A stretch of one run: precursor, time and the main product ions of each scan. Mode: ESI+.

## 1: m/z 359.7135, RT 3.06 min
```text
89.0594[100]
102.0683[5]
124.0813[6]
133.0856[68]
134.0871[6]
144.0766[32]
145.0177[5]
155.1021[6]
166.0893[43]
177.1126[29]
188.1032[35]
207.0532[8]
210.1173[24]
218.0987[6]
221.1383[7]
232.1298[12]
233.0683[6]
240.1109[5]
251.0801[6]
254.1433[8]
277.0920[5]
307.1732[4]
337.1698[18]
340.2073[7]
340.7119[14]
351.2005[42]
351.7007[14]
```

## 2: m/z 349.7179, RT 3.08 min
```text
80.0547[8]
87.0438[5]
89.0597[100]
90.0629[4]
102.0676[10]
107.0704[4]
124.0808[14]
133.0855[78]
144.0765[13]
155.0981[20]
164.1035[4]
166.0900[10]
177.1120[58]
188.1017[8]
199.1241[15]
221.1375[18]
243.1525[5]
265.1663[5]
340.2104[14]
340.7132[6]
```

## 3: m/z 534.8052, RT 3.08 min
```text
86.0980[14]
89.0604[60]
98.9839[19]
133.0851[56]
134.0539[12]
156.0684[20]
161.0875[13]
179.0486[12]
200.0652[13]
221.1373[16]
231.1176[14]
249.1291[11]
253.1235[21]
264.0914[11]
274.1029[11]
275.1412[28]
341.1721[11]
363.1843[18]
401.6620[12]
407.2115[12]
429.7138[14]
516.2444[12]
523.2480[16]
526.2951[100]
526.7921[47]
527.2899[15]
532.3023[12]
533.3051[12]
```

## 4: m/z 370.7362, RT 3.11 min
```text
80.0544[14]
87.0449[5]
89.0597[99]
102.0670[13]
124.0800[14]
133.0848[100]
144.0771[5]
146.0943[7]
151.0961[5]
155.0989[20]
177.1119[59]
195.1165[4]
199.1247[16]
219.1205[4]
221.1373[26]
243.1513[8]
265.1674[4]
362.2268[14]
362.7231[5]
369.1817[15]
```

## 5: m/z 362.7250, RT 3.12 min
```text
80.0543[15]
87.0442[4]
89.0597[100]
102.0678[22]
124.0811[21]
133.0855[95]
146.0927[13]
155.0987[24]
177.1117[35]
199.1244[9]
221.1395[11]
```

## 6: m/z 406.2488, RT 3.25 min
```text
80.0554[5]
87.0433[5]
89.0595[100]
102.0670[20]
124.0797[11]
133.0855[75]
134.0878[7]
146.0939[12]
155.0995[25]
177.1124[42]
199.1255[14]
221.1362[12]
```

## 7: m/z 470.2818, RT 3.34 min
```text
80.0546[9]
87.0423[9]
89.0592[74]
90.0618[9]
102.0676[10]
133.0857[100]
134.0883[8]
144.0754[7]
155.0954[6]
166.0880[13]
177.1115[47]
188.1039[21]
199.1255[8]
210.1169[18]
221.1400[15]
232.1287[8]
251.0809[8]
254.1404[6]
276.1574[9]
450.2811[13]
450.7786[16]
458.7880[15]
459.2904[13]
459.7883[6]
461.2669[39]
461.7663[21]
462.2671[8]
470.2876[6]
```

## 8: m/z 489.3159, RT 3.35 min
```text
80.0552[9]
89.0599[100]
90.0630[8]
133.0856[100]
134.0876[14]
144.0787[7]
166.0909[14]
177.1132[51]
188.1031[15]
199.1263[16]
210.1175[15]
221.1374[53]
232.1245[13]
243.1508[10]
254.1432[9]
265.1663[13]
295.6936[10]
450.2737[7]
459.2901[9]
472.2843[36]
472.7909[18]
473.2926[10]
480.8057[49]
481.3035[33]
483.2785[23]
483.7892[7]
487.2585[7]
489.3132[12]
```

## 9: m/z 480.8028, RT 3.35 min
```text
87.0453[12]
89.0595[88]
90.0633[7]
102.0689[8]
124.0808[13]
131.0714[7]
133.0858[100]
144.0793[8]
146.0921[6]
155.1015[14]
166.0830[5]
175.0943[8]
177.1113[65]
179.1173[5]
188.1055[9]
199.1256[27]
210.1152[7]
221.1395[44]
239.1523[5]
243.1519[23]
265.1656[19]
274.1814[5]
309.1877[5]
353.2146[9]
397.2494[5]
450.2806[5]
472.2872[14]
479.2451[30]
```

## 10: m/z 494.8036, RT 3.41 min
```text
80.0542[9]
87.0424[9]
89.0594[81]
102.0679[15]
117.0885[4]
124.0820[6]
131.0692[12]
133.0851[100]
134.0892[5]
146.0927[8]
155.0968[21]
164.1031[6]
168.1086[7]
175.0923[5]
177.1115[61]
188.1035[5]
199.1233[23]
221.1366[26]
243.1527[18]
265.1662[6]
479.2860[6]
483.7821[6]
487.7945[6]
488.2833[7]
491.7667[4]
```

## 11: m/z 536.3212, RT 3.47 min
```text
87.0453[10]
89.0594[88]
90.0627[6]
102.0670[6]
124.0809[10]
133.0856[100]
155.1007[11]
166.0885[6]
177.1121[45]
188.1051[12]
199.1265[13]
210.1155[6]
221.1380[21]
243.1530[9]
254.1411[8]
265.1657[6]
309.1911[6]
516.3214[12]
516.8175[6]
524.8325[17]
525.3307[22]
525.8351[8]
527.3091[24]
527.8100[24]
528.3013[11]
533.3398[9]
533.8484[6]
536.3151[15]
```

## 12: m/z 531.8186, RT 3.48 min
```text
87.0420[14]
89.0584[100]
90.0630[7]
103.0404[10]
109.0591[6]
111.0720[8]
124.0794[8]
131.0721[14]
133.0847[67]
147.0635[7]
175.0984[10]
177.1120[33]
191.0879[10]
193.0553[7]
199.1201[12]
221.1380[34]
243.1507[21]
265.1714[10]
287.1651[9]
327.2116[9]
353.2159[7]
481.2622[9]
516.3062[11]
516.8137[6]
524.8308[35]
525.2847[10]
525.3264[19]
525.8318[10]
```

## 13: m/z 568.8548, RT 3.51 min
```text
87.0426[9]
89.0593[89]
102.0680[9]
124.0822[6]
131.0698[5]
133.0857[100]
134.0904[6]
144.0766[11]
155.1007[7]
177.1123[61]
188.1043[7]
199.1255[13]
210.1123[7]
219.1212[5]
221.1391[27]
222.1422[8]
232.1264[10]
239.1428[5]
243.1523[18]
254.1474[6]
263.1444[5]
265.1635[15]
283.1786[6]
309.1877[7]
560.3475[14]
560.8629[6]
567.2963[19]
568.8597[13]
```

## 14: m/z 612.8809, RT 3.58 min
```text
80.0566[5]
87.0454[10]
89.0599[70]
90.0638[5]
102.0668[7]
133.0852[100]
155.0997[6]
175.0944[9]
177.1116[49]
188.0989[4]
199.1260[13]
221.1373[27]
243.1527[7]
252.1659[5]
254.1443[10]
265.1654[10]
295.6906[6]
309.1890[7]
353.2091[4]
397.2491[6]
582.3593[4]
604.3559[5]
604.8682[9]
609.8480[8]
611.3281[11]
612.8822[18]
```

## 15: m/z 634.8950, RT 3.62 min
```text
87.0418[18]
89.0605[100]
90.0623[7]
124.0806[15]
131.0720[9]
133.0855[79]
144.0774[11]
155.1010[12]
166.0923[15]
177.1111[47]
178.1174[8]
199.1277[18]
208.1379[10]
221.1367[41]
229.1558[9]
230.1416[12]
232.1277[9]
243.1524[18]
265.1623[9]
295.6977[8]
296.1920[7]
353.2209[8]
441.2755[6]
626.3779[11]
626.8939[7]
631.8632[7]
633.3476[12]
634.8964[19]
```

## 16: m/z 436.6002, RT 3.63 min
```text
80.0552[16]
89.0594[100]
111.0738[18]
124.0797[21]
133.0826[58]
137.0647[12]
146.0898[13]
155.1001[19]
160.1371[9]
166.0855[14]
175.0918[9]
177.1122[60]
187.0393[8]
188.1042[33]
196.0843[14]
211.1520[8]
215.1352[11]
221.1410[17]
232.1293[20]
254.1486[10]
265.1604[11]
270.8410[9]
283.1723[13]
353.2049[16]
401.2194[9]
410.9141[11]
431.2612[9]
432.9806[9]
```

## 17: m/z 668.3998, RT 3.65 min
```text
87.0424[13]
89.0601[91]
98.1280[5]
124.0792[9]
131.0691[6]
133.0848[100]
146.0937[6]
155.1007[8]
175.0948[8]
177.1131[43]
193.0526[5]
199.1259[10]
221.1386[23]
239.1480[9]
243.1528[21]
252.1622[8]
265.1663[10]
276.1523[6]
612.8906[5]
656.9142[38]
657.4144[43]
657.9057[18]
659.3917[16]
659.8868[10]
665.4193[61]
665.9236[59]
666.4248[13]
668.3994[39]
```

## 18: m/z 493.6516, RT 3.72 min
```text
80.0538[13]
87.0455[12]
89.0594[78]
90.0636[7]
124.0803[13]
131.0711[8]
133.0851[100]
134.0931[9]
144.0783[6]
146.0938[16]
155.0994[17]
166.0896[13]
168.1030[5]
175.0947[5]
177.1114[45]
190.1205[5]
199.1283[11]
200.1269[5]
210.1241[6]
221.1400[11]
232.1287[13]
243.1512[6]
254.1367[6]
265.1672[10]
292.8344[5]
298.1623[9]
309.1985[7]
331.1935[6]
```

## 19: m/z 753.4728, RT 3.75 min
```text
86.0976[11]
87.0454[28]
89.0613[55]
101.0607[11]
111.0742[12]
131.0684[23]
132.0767[11]
133.0854[62]
144.0765[20]
155.0974[12]
166.0895[19]
177.1099[21]
190.1260[11]
209.1564[12]
214.1535[11]
247.1317[11]
274.1125[11]
287.1873[11]
323.1821[11]
435.2189[12]
464.8598[13]
500.7899[10]
570.2399[13]
630.3687[13]
738.9698[12]
744.9597[27]
745.4663[45]
753.4708[100]
```

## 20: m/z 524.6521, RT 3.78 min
```text
87.0462[8]
89.0600[100]
102.0670[11]
117.0901[8]
124.0819[20]
131.0713[5]
133.0844[98]
144.0785[15]
146.0938[17]
155.0973[17]
166.0936[8]
168.1096[8]
177.1136[54]
178.1116[8]
185.1134[7]
188.1003[6]
199.1220[21]
210.1081[7]
215.1264[6]
219.1211[6]
221.1411[26]
232.1302[18]
243.1524[8]
265.1619[11]
276.1525[11]
278.1747[7]
511.6517[6]
511.9922[5]
```

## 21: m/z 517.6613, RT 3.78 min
```text
80.0534[6]
87.0464[11]
89.0600[74]
90.0634[9]
102.0686[15]
117.0906[7]
124.0806[15]
125.0991[7]
131.0695[9]
133.0857[100]
146.0932[15]
155.1002[20]
164.1052[6]
166.0923[7]
177.1134[45]
179.1201[6]
188.1015[8]
199.1261[11]
210.1164[8]
215.1277[18]
216.1396[6]
221.1375[27]
232.1325[7]
243.1493[9]
259.1548[6]
265.1662[10]
327.2048[6]
480.2895[6]
```

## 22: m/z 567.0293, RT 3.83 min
```text
80.0541[18]
87.0424[8]
89.0595[100]
117.0904[7]
124.0810[16]
131.0691[12]
133.0856[72]
146.0941[16]
155.1006[29]
164.1007[10]
166.0893[8]
177.1104[47]
188.1036[15]
199.1340[15]
207.0506[8]
221.1422[22]
232.1278[13]
243.1513[12]
254.1410[8]
255.1514[8]
271.1747[10]
276.1519[8]
397.2398[7]
561.6878[16]
563.0147[9]
563.3279[14]
564.3017[14]
564.3433[11]
```

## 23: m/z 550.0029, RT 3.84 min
```text
80.0545[20]
87.0449[26]
89.0597[83]
102.0691[36]
118.0446[6]
124.0793[11]
131.0689[7]
133.0849[100]
134.0921[18]
144.0752[7]
146.0925[26]
155.0985[51]
164.1054[17]
177.1130[66]
178.1157[8]
188.1036[8]
199.1260[23]
204.0687[6]
221.1376[24]
232.1290[9]
234.1459[7]
243.1513[20]
274.1742[6]
285.8549[6]
295.6880[5]
362.2407[5]
393.2108[10]
432.3009[5]
```

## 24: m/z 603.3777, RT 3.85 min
```text
89.0580[6]
115.0752[5]
133.0842[8]
177.1091[6]
197.1186[4]
215.1270[100]
216.1319[8]
217.1337[5]
259.1519[17]
303.1813[18]
567.3383[18]
568.3401[5]
585.3513[31]
586.3539[12]
603.3735[26]
```

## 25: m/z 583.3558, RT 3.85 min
```text
80.0558[10]
87.0435[8]
89.0606[89]
102.0672[12]
117.0898[14]
124.0797[15]
133.0858[100]
144.0767[11]
155.1028[21]
166.0871[17]
174.0640[8]
177.1109[50]
178.1191[9]
188.1037[16]
199.1236[15]
215.1258[51]
221.1371[30]
236.1259[8]
259.1554[12]
276.1580[10]
567.3422[29]
570.6817[8]
576.0424[8]
576.7052[11]
577.6716[11]
578.3391[11]
581.7107[11]
583.3496[9]
```

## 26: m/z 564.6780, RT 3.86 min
```text
80.0556[16]
87.0440[18]
89.0608[69]
102.0670[20]
111.0755[9]
113.0609[10]
117.0869[13]
124.0813[18]
133.0535[9]
133.0870[100]
137.0698[9]
139.0501[8]
155.0939[12]
158.1068[10]
159.0977[8]
177.1108[85]
199.1239[41]
221.0496[10]
221.1017[8]
221.1390[40]
243.1507[15]
265.1604[9]
327.1916[13]
348.6664[10]
371.2341[8]
497.2723[8]
531.2659[9]
561.7007[9]
```

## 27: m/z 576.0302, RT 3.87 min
```text
80.0561[18]
87.0417[19]
89.0587[84]
115.0743[11]
124.0788[21]
133.0854[89]
134.0911[14]
146.0952[16]
151.0695[14]
155.0992[26]
163.1002[11]
177.1129[100]
178.1135[11]
188.1013[11]
199.1236[37]
210.0277[10]
210.1154[16]
221.1405[43]
227.1479[10]
232.1302[10]
243.1521[20]
254.1449[10]
263.1522[16]
276.1596[18]
277.1596[11]
309.2080[13]
397.2405[14]
574.1863[13]
```

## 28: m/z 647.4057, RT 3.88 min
```text
89.0592[13]
133.0871[17]
177.1153[5]
215.1270[100]
216.1284[15]
259.1560[17]
303.1795[15]
347.2102[5]
611.3726[7]
629.3811[6]
647.4046[24]
```

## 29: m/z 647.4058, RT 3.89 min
```text
89.0593[13]
133.0846[11]
177.1108[7]
197.1159[5]
215.1282[100]
216.1324[11]
259.1530[13]
303.1765[14]
611.3652[9]
612.3793[5]
629.3730[15]
647.4044[28]
```

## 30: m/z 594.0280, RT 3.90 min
```text
87.0449[8]
89.0595[76]
102.0695[13]
105.0488[7]
117.0906[11]
124.0801[10]
131.0692[9]
133.0848[100]
134.0868[9]
146.0941[21]
155.0953[12]
156.1044[7]
168.1093[17]
177.1117[48]
188.1027[12]
190.1197[11]
199.1269[19]
221.1375[36]
243.1493[23]
265.1698[22]
343.1628[9]
351.1795[6]
436.1006[7]
466.2456[8]
591.2782[9]
591.3245[7]
591.3664[11]
591.7043[11]
```

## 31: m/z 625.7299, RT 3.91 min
```text
133.0862[9]
177.1113[4]
243.9395[5]
245.9348[10]
246.9208[8]
274.9305[4]
285.9545[4]
287.9475[5]
329.9572[4]
331.9537[9]
393.9734[6]
413.9740[8]
455.9867[5]
475.9972[7]
477.9863[7]
540.0069[14]
558.0134[6]
620.3873[4]
622.0285[100]
623.0299[57]
624.0309[10]
```

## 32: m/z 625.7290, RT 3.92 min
```text
89.0588[9]
124.0814[7]
133.0854[16]
177.1129[9]
221.1362[6]
243.9429[5]
245.9360[10]
246.9202[5]
247.9337[5]
267.9411[5]
287.9470[5]
331.9554[8]
351.9609[5]
393.9710[7]
413.9770[10]
477.9896[5]
540.0080[12]
622.0281[100]
623.0306[50]
624.0300[9]
```

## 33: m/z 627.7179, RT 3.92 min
```text
80.0547[11]
87.0440[20]
89.0585[100]
102.0689[15]
103.0376[9]
124.0821[10]
131.0690[11]
133.0870[86]
155.0975[10]
177.1119[46]
199.1250[10]
212.1319[9]
215.1232[10]
221.1404[38]
243.1518[10]
267.1025[9]
303.1808[10]
317.6964[9]
379.9113[8]
415.2571[8]
415.9852[10]
522.1902[10]
554.3927[8]
590.3616[9]
611.3724[19]
624.0308[28]
624.6951[9]
625.7367[10]
```

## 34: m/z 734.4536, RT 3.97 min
```text
87.0492[4]
89.0601[10]
133.0849[7]
176.1028[3]
177.1134[8]
197.1185[5]
215.1281[75]
216.1319[9]
221.1349[4]
241.1420[4]
259.1570[8]
260.1578[5]
303.1794[13]
348.2085[3]
553.9916[4]
594.2321[4]
600.1298[4]
675.1337[3]
699.4175[5]
718.4258[3]
731.9128[6]
734.4578[100]
```

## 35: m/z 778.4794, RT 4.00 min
```text
87.0460[4]
89.0594[5]
97.0698[3]
161.0976[3]
177.1144[8]
193.1280[3]
197.1156[4]
215.1270[67]
216.1308[6]
241.1535[3]
259.1497[7]
276.1680[3]
285.1633[4]
291.1591[3]
303.1812[11]
321.1894[3]
347.2058[4]
359.1367[3]
540.0306[3]
593.3116[3]
725.4470[3]
743.4441[3]
745.4531[3]
761.4613[4]
778.4838[100]
```

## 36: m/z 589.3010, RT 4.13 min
```text
89.0607[8]
124.0813[5]
133.0864[13]
177.1143[20]
199.1319[34]
200.1320[7]
221.1415[6]
299.1481[8]
333.1816[8]
346.1947[20]
347.1946[13]
348.2036[9]
349.2032[5]
404.1961[8]
405.2012[8]
406.2159[6]
421.2349[7]
464.2163[20]
465.2273[41]
466.2332[5]
467.2374[7]
527.7167[5]
551.3421[9]
553.3030[5]
586.3832[16]
587.2616[5]
587.3823[8]
589.3055[100]
```

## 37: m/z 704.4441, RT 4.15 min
```text
111.1176[8]
132.9906[8]
133.0856[34]
148.0748[10]
159.1178[9]
168.9951[10]
172.9457[8]
221.1388[10]
224.1066[10]
229.1423[100]
230.1457[12]
273.1673[34]
284.1785[9]
323.0885[10]
324.1752[9]
326.0974[9]
332.1548[8]
357.1440[9]
423.3036[9]
482.1643[10]
530.1999[9]
586.9985[11]
607.3821[8]
618.3163[8]
644.0137[14]
654.1528[8]
669.3853[16]
704.4497[81]
```

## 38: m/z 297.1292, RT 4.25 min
```text
95.0834[100]
107.0850[46]
116.0635[41]
117.8919[41]
118.0778[64]
124.0756[87]
134.1061[56]
142.0755[33]
147.0792[49]
155.0858[43]
155.1040[41]
158.1059[56]
175.1121[100]
177.0909[59]
184.0090[33]
215.1306[36]
235.1328[46]
236.1284[66]
237.1102[95]
238.1107[74]
255.9353[41]
260.0234[90]
266.9962[38]
269.1828[51]
279.1352[38]
282.1410[48]
295.1543[92]
295.1980[46]
```

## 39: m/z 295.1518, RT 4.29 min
```text
81.0703[7]
95.0839[12]
106.0779[6]
115.0741[7]
123.0690[7]
136.0447[5]
154.1300[4]
156.1111[3]
165.0695[6]
189.1135[4]
190.1237[4]
199.1141[7]
205.0825[8]
208.0855[6]
233.1371[7]
235.1277[12]
236.1344[5]
237.1098[7]
239.1527[7]
252.0084[4]
256.9479[7]
267.0689[8]
279.2347[7]
291.0706[4]
291.1601[5]
295.1536[100]
```

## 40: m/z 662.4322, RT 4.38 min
```text
89.0591[18]
99.0865[7]
133.0816[10]
143.1055[100]
144.1103[8]
148.1240[6]
177.1107[6]
178.1092[6]
183.1376[5]
188.0953[5]
221.1358[8]
274.1444[7]
285.8393[8]
308.9283[8]
319.1543[6]
323.7173[5]
353.0437[5]
391.2295[7]
478.3258[7]
504.2516[8]
512.5152[6]
518.2085[6]
559.8945[5]
566.6598[5]
645.4012[16]
646.4269[6]
659.3874[6]
662.4374[84]
```

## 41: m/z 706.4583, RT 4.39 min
```text
81.0709[10]
86.0936[6]
89.0584[36]
122.0692[7]
133.0786[11]
143.1076[100]
144.1074[7]
146.0983[8]
159.1171[8]
173.1191[8]
199.1533[7]
206.0782[6]
218.0898[7]
276.1562[6]
311.6598[7]
326.8185[7]
331.2056[7]
349.0858[6]
363.2371[8]
417.3008[7]
428.7632[7]
455.0289[9]
496.2148[6]
540.4406[6]
689.4371[9]
702.9366[8]
704.3889[7]
706.4656[85]
```

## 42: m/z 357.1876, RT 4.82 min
```text
96.9941[5]
145.0655[7]
169.0177[7]
177.0940[13]
185.0139[7]
198.9574[6]
212.0747[10]
222.0512[7]
227.1380[6]
230.9880[7]
251.0738[5]
255.0647[5]
256.2268[8]
260.1771[5]
262.1730[8]
287.1220[5]
295.1838[6]
304.2444[5]
313.1631[5]
325.8744[9]
337.2540[5]
337.8920[5]
341.1858[8]
353.1460[6]
357.1886[100]
```

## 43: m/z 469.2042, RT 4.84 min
```text
101.0572[3]
119.0843[5]
125.0827[3]
133.0971[7]
147.1185[13]
155.8960[4]
161.1017[3]
163.0297[3]
183.1186[3]
189.0508[3]
229.1537[3]
232.9583[3]
263.8673[3]
289.1381[3]
316.9954[3]
343.8397[4]
347.1805[3]
365.1437[3]
371.3033[3]
407.2051[4]
409.1817[17]
410.2004[7]
411.8275[3]
435.2537[5]
461.2463[4]
466.2485[6]
467.2226[17]
469.2077[100]
```

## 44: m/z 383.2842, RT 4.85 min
```text
171.1375[100]
172.1411[14]
365.2513[12]
```

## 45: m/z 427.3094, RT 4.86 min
```text
171.1375[100]
172.1400[11]
409.2789[14]
```

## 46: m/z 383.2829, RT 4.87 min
```text
171.1376[100]
172.1402[13]
365.2528[13]
```

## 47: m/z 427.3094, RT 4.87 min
```text
171.1375[100]
172.1406[9]
409.2780[19]
410.2809[5]
```

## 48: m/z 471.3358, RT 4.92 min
```text
171.1377[100]
172.1403[11]
453.3057[16]
454.3110[5]
```

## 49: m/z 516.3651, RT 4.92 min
```text
89.0594[5]
133.0852[4]
171.1376[100]
172.1407[10]
497.3319[18]
498.3363[4]
514.3586[24]
```

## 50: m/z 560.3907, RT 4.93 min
```text
89.0596[5]
133.0860[5]
171.1378[100]
172.1408[11]
541.3581[25]
542.3618[7]
558.3856[53]
```

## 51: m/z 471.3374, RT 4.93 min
```text
171.1377[100]
172.1409[11]
453.3055[16]
454.3127[4]
```

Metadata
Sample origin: Homo sapiens
MS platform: maXis impact HD
Material: stool (fecal swab)
Method: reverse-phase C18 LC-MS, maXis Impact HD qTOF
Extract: 90% ethanol-water
Dataset: American Gut Phase 1 - Metabolomics
Tags: human, stool, fecal, metabolome
